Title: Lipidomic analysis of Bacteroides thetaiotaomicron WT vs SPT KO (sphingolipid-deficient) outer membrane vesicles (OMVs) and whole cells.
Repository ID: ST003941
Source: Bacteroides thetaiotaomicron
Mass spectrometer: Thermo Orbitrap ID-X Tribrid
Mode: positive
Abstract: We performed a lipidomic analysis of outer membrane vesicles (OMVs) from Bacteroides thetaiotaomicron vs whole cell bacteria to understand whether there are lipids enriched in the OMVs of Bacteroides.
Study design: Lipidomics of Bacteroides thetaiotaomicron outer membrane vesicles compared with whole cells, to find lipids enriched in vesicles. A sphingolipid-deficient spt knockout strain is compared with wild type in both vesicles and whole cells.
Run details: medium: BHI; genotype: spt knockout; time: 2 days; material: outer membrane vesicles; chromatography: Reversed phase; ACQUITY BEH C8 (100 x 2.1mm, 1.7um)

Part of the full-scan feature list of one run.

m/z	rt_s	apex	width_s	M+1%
668.619	497	1.2e5	3	49
285.242	497	3.1e5	5	18
597.404	497	1.5e5	6	33
611.420	497	8.9e4	6	36
967.758	497	7.6e4	5	70
679.407	497	5.9e4	5	-
603.421	497	5.3e4	7	41
338.342	498	1.2e5	2	-
665.392	498	8.8e4	4	46
638.608	498	6.0e4	3	-
625.515	498	2.1e5	3	31
520.436	498	1.2e5	4	-
1024.852	498	5.7e4	4	-
628.599	498	2.6e5	2	41
722.486	498	1.8e5	3	37
668.514	498	1.5e5	4	50
736.502	498	1.2e5	3	26
660.516	498	9.9e4	3	34
790.473	498	9.4e4	3	42
840.460	498	7.0e4	3	40
1140.085	498	6.5e4	2	70
784.457	498	5.2e4	4	54
654.498	499	3.2e5	3	40
313.274	499	2.8e5	3	21
608.502	499	2.6e5	5	46
257.211	499	1.4e5	3	19
826.445	499	7.7e4	4	41
804.489	499	6.7e4	3	-
680.546	499	4.1e5	4	51
798.472	499	6.6e4	4	-
703.575	500	1.1e5	3	49
475.415	500	8.3e4	4	44
580.494	500	7.0e4	3	-
716.229	500	6.3e4	3	60
492.441	501	1.8e5	4	38
1009.841	501	5.7e4	3	-
791.523	502	1.5e5	4	40
875.475	502	7.3e4	4	59
702.507	502	7.2e4	3	56
729.552	502	4.1e5	3	40
